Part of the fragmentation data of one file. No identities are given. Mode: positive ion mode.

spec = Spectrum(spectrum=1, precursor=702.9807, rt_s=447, mz=np.array([184.0732, 86.0964]), intensity=np.array([100, 2]))

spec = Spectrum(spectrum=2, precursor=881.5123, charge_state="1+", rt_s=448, mz=np.array([286.9903, 881.5117, 694.5289, 679.1061, 580.0352, 564.1039, 522.0828, 353.6742, 87.1233]), intensity=np.array([100, 54, 5, 5, 4, 4, 4, 4, 4]))

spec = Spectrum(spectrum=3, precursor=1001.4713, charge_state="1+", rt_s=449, mz=np.array([881.5107, 286.9897, 790.1749, 312.7843, 147.8432, 70.0653, 429.6780, 75.9805, 518.4039]), intensity=np.array([100, 67, 8, 7, 7, 7, 7, 7, 7]))

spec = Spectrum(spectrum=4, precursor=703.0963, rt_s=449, mz=np.array([184.0734, 86.0964]), intensity=np.array([100, 2]))

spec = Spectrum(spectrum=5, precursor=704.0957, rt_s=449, mz=np.array([184.0734, 185.0769, 86.0965]), intensity=np.array([100, 5, 2]))

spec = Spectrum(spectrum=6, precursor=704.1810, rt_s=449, mz=np.array([184.0733, 185.0768, 86.0964]), intensity=np.array([100, 6, 2]))

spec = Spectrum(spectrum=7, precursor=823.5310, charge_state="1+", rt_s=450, mz=np.array([666.4794, 542.4883, 725.5577, 555.7452, 290.6927, 533.9821, 480.5201, 358.7052, 111.9341, 72.8848]), intensity=np.array([100, 90, 39, 22, 19, 19, 18, 18, 16, 16]))

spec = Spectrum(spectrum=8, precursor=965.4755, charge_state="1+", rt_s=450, mz=np.array([666.4845, 725.5583, 542.4892, 775.9772, 616.9324, 234.9955, 657.3405, 72.0989]), intensity=np.array([100, 87, 55, 17, 14, 13, 11, 10]))

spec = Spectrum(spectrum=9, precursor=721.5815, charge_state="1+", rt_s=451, mz=np.array([184.0735, 133.8402, 59.0495, 354.9542, 139.8915, 144.0067]), intensity=np.array([100, 2, 2, 2, 2, 2]))

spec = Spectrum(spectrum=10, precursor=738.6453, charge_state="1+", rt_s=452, mz=np.array([184.0734]), intensity=np.array([100]))

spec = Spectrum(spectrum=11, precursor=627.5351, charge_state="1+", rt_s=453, mz=np.array([627.5397, 339.2886, 341.3039, 200.8288, 142.1116]), intensity=np.array([100, 73, 51, 43, 42]))

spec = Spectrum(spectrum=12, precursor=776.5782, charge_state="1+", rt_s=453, mz=np.array([184.0735, 134.8311, 776.5758, 535.0471, 181.1438, 123.0575]), intensity=np.array([100, 3, 3, 2, 2, 2]))

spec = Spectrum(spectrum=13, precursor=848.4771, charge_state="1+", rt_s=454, mz=np.array([728.5225, 669.4420, 146.9821, 545.4531, 616.2520, 784.2227, 523.4713, 426.4988, 732.6668, 292.9752, 86.0966]), intensity=np.array([100, 61, 47, 44, 11, 11, 11, 10, 10, 9, 8]))

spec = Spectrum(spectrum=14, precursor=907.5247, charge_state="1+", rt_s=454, mz=np.array([286.9903, 907.5213, 129.8270, 141.0271, 162.0729, 63.0566]), intensity=np.array([100, 39, 11, 10, 9, 8]))

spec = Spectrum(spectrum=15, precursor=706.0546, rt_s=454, mz=np.array([184.0733, 86.0964]), intensity=np.array([100, 2]))

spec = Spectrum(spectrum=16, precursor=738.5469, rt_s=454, mz=np.array([184.0734, 738.5474, 86.0964]), intensity=np.array([100, 3, 2]))

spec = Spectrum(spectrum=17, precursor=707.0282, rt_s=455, mz=np.array([184.0734, 185.0769, 86.0965]), intensity=np.array([100, 4, 2]))

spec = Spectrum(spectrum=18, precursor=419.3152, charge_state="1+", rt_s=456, mz=np.array([149.0235, 71.0858, 85.1014, 57.0703]), intensity=np.array([100, 95, 54, 48]))

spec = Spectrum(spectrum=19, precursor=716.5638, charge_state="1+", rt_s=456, mz=np.array([184.0735, 264.2682, 518.4907, 536.5026, 252.2687, 272.2601, 506.4948, 526.7908, 672.6437, 495.4749, 72.8987, 60.8870, 101.9311, 59.0494, 71.8944]), intensity=np.array([100, 45, 31, 13, 11, 6, 4, 4, 3, 3, 3, 3, 3, 2, 2]))

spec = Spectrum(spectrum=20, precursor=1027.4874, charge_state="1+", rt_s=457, mz=np.array([907.5316, 286.9923, 817.6264, 381.7591, 195.7802, 921.9980, 462.5612, 198.1668, 76.0360]), intensity=np.array([100, 44, 8, 8, 7, 7, 7, 6, 6]))

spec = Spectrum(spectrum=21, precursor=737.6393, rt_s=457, mz=np.array([184.0735]), intensity=np.array([100]))

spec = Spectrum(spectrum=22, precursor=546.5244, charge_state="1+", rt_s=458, mz=np.array([528.5140, 546.5286, 308.2953, 69.0702, 417.1837, 262.2548, 506.5993, 143.1711, 95.0859, 376.7473, 74.0595]), intensity=np.array([100, 59, 34, 10, 9, 8, 8, 8, 8, 8, 8]))

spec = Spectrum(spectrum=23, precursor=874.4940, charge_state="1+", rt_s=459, mz=np.array([754.5350, 146.9819, 571.4674, 695.4576, 60.9628]), intensity=np.array([100, 75, 71, 50, 9]))

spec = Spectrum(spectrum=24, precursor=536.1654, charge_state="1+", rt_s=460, mz=np.array([299.0620, 415.0380, 281.0503, 149.0454, 167.0556, 344.9764, 359.0284, 239.0954, 503.1086, 221.0850, 223.0636, 341.0188, 341.1092, 99.0805, 73.0470, 387.9918]), intensity=np.array([100, 31, 28, 19, 14, 12, 12, 9, 9, 4, 3, 3, 3, 2, 2, 2]))

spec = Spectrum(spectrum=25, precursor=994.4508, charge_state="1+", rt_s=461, mz=np.array([754.5379, 695.4659, 571.4693, 146.9817, 318.2299, 86.0964, 944.1615, 553.9639, 109.9289, 235.9232]), intensity=np.array([100, 78, 67, 58, 11, 11, 11, 10, 9, 8]))

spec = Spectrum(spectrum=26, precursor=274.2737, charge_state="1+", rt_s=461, mz=np.array([274.2741, 91.3748, 153.1201]), intensity=np.array([100, 3, 1]))

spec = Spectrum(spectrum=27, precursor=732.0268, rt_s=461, mz=np.array([184.0734]), intensity=np.array([100]))

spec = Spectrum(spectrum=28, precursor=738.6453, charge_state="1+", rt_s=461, mz=np.array([184.0735]), intensity=np.array([100]))

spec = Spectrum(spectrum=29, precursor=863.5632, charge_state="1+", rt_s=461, mz=np.array([603.5368, 184.0737, 732.5499, 242.2111, 169.1492, 95.0854, 87.9967, 133.0408, 81.0698, 155.9393]), intensity=np.array([100, 87, 8, 5, 5, 5, 5, 4, 4, 4]))

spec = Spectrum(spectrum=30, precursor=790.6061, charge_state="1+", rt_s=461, mz=np.array([184.0735, 732.5533]), intensity=np.array([100, 12]))

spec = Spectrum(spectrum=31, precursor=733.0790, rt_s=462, mz=np.array([184.0734, 185.0769, 86.0964]), intensity=np.array([100, 5, 2]))

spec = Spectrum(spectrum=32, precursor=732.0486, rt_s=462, mz=np.array([184.0734]), intensity=np.array([100]))

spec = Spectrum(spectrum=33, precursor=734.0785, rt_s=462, mz=np.array([184.0734, 185.0769, 186.0778, 86.0965]), intensity=np.array([100, 17, 2, 2]))

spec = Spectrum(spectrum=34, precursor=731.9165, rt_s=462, mz=np.array([184.0734]), intensity=np.array([100]))

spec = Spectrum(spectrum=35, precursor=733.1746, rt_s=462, mz=np.array([184.0734, 185.0769, 86.0964]), intensity=np.array([100, 5, 2]))

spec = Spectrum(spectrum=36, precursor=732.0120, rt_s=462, mz=np.array([184.0735]), intensity=np.array([100]))

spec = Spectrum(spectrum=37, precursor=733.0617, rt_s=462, mz=np.array([184.0734, 185.0769]), intensity=np.array([100, 5]))

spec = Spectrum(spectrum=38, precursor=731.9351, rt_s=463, mz=np.array([184.0733, 86.0964]), intensity=np.array([100, 2]))

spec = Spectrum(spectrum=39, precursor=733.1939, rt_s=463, mz=np.array([184.0733, 185.0768, 86.0965]), intensity=np.array([100, 6, 2]))

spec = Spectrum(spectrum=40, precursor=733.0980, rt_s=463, mz=np.array([184.0733, 185.0768, 86.0964]), intensity=np.array([100, 5, 2]))

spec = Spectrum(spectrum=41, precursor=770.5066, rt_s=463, mz=np.array([184.0736, 162.9563, 86.0965, 711.4344]), intensity=np.array([100, 6, 5, 5]))

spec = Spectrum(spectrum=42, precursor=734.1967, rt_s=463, mz=np.array([184.0735, 185.0770, 186.0779, 86.0965]), intensity=np.array([100, 18, 3, 2]))

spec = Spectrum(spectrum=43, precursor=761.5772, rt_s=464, mz=np.array([184.0735, 185.0770, 577.5194, 186.0779, 761.5750, 187.0813]), intensity=np.array([100, 31, 27, 22, 4, 3]))

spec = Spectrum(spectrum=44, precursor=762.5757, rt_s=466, mz=np.array([577.5193, 184.0734, 185.0767, 186.0777, 81.0700, 97.1013, 95.0856, 324.2531, 237.2218, 578.5225, 83.0856, 109.1012, 267.2679, 341.3052, 123.1170, 57.0703, 71.0857, 111.1171, 311.2589, 121.1007, 85.1012]), intensity=np.array([100, 13, 5, 5, 4, 4, 4, 4, 4, 3, 3, 3, 3, 3, 3, 3, 2, 2, 2, 2, 2]))

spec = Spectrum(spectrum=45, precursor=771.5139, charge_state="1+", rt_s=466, mz=np.array([195.0030, 184.0732, 577.5152, 771.5080, 185.0769, 531.8325, 599.3954, 348.8419, 608.3482, 494.2530]), intensity=np.array([100, 61, 16, 14, 6, 4, 3, 3, 3, 3]))

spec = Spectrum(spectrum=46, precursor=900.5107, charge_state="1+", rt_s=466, mz=np.array([780.5503, 721.4726, 597.4824, 146.9819, 624.0894, 573.4583, 177.2014, 86.0965, 412.9576, 518.9748, 206.1600, 63.0115]), intensity=np.array([100, 87, 73, 61, 17, 15, 14, 14, 13, 13, 12, 12]))

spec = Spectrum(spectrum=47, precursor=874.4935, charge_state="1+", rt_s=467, mz=np.array([754.5374, 571.4698, 695.4606, 146.9813, 415.7375, 585.9796, 645.0216, 549.4818, 555.1864, 696.4534]), intensity=np.array([100, 55, 49, 24, 15, 14, 14, 14, 13, 13]))

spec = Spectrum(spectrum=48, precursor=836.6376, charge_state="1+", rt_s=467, mz=np.array([88.1121, 372.9568, 714.8362, 350.3095, 125.0221, 239.1736, 248.2677, 115.9986]), intensity=np.array([100, 8, 7, 6, 6, 6, 5, 5]))

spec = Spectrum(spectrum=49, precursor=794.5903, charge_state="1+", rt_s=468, mz=np.array([577.5202, 184.0737, 604.1147, 198.9734, 68.9671, 456.0524, 142.1481, 101.1366]), intensity=np.array([100, 16, 12, 12, 12, 11, 10, 9]))

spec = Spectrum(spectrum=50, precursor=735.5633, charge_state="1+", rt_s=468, mz=np.array([184.0734, 185.0770, 186.0779, 735.5641, 187.0806, 86.0963]), intensity=np.array([100, 38, 28, 4, 4, 2]))

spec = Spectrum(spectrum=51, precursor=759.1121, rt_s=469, mz=np.array([184.0734, 185.0769, 86.0965]), intensity=np.array([100, 4, 2]))

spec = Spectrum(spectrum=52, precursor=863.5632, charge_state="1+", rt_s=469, mz=np.array([603.5348, 184.0738, 409.3943, 598.5536, 615.6874, 589.8384, 424.8401, 858.8828, 497.2042, 482.4764, 67.0395]), intensity=np.array([100, 68, 14, 13, 13, 13, 13, 12, 12, 12, 9]))

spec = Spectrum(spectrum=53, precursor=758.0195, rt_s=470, mz=np.array([184.0734]), intensity=np.array([100]))

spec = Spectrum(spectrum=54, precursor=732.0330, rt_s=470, mz=np.array([184.0734]), intensity=np.array([100]))

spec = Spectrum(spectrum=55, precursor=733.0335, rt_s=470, mz=np.array([184.0735, 185.0770, 86.0965]), intensity=np.array([100, 4, 2]))

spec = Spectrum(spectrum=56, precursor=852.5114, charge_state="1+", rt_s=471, mz=np.array([754.5380, 571.4688, 146.9819, 695.4611, 144.9747, 366.8744, 546.7388, 295.8838, 194.0933, 223.8503, 201.8391, 90.0290, 66.0525]), intensity=np.array([100, 65, 47, 46, 11, 11, 11, 10, 10, 10, 10, 8, 8]))

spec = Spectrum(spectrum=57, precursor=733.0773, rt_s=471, mz=np.array([184.0733, 185.0767, 86.0964]), intensity=np.array([100, 5, 2]))

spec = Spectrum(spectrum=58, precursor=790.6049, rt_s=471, mz=np.array([184.0733, 649.5198, 605.5432, 732.5551, 81.0700, 339.2886, 604.5372, 109.1011, 121.1012, 93.0702, 67.0544, 265.2533, 603.5374]), intensity=np.array([100, 39, 21, 10, 5, 5, 5, 3, 3, 2, 2, 2, 2]))

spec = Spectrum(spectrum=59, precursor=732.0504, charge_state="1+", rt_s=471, mz=np.array([184.0733]), intensity=np.array([100]))

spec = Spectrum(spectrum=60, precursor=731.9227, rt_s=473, mz=np.array([184.0735]), intensity=np.array([100]))

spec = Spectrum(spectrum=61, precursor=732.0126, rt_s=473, mz=np.array([184.0732, 86.0964]), intensity=np.array([100, 2]))

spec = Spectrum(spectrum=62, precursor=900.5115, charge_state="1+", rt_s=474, mz=np.array([780.5531, 597.4826, 721.4734, 146.9818, 266.0204, 213.8850, 182.0564, 114.0589, 321.3342]), intensity=np.array([100, 65, 58, 18, 12, 10, 10, 10, 10]))

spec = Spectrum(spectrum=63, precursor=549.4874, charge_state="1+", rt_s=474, mz=np.array([549.4882, 57.0702, 71.0860, 374.9520, 135.1171, 83.0855, 264.8228, 69.0703, 81.0331, 100.8669, 85.0739]), intensity=np.array([100, 16, 13, 11, 11, 11, 11, 10, 9, 9, 9]))

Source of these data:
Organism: Homo sapiens
MS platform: Thermo Q Exactive Orbitrap
Preparation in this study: Monophasic extraction from cell plates with butanol-methanol 1:1; reversed-phase Acquity CSH C18 (100 x 2.1 mm, 1.7 um) LC, Thermo Q Exactive Orbitrap, positive mode.
Genotype: wild type control
Material: prostate cancer cells
Strain: 22Rv1
Extract: butanol-methanol 1:1
Run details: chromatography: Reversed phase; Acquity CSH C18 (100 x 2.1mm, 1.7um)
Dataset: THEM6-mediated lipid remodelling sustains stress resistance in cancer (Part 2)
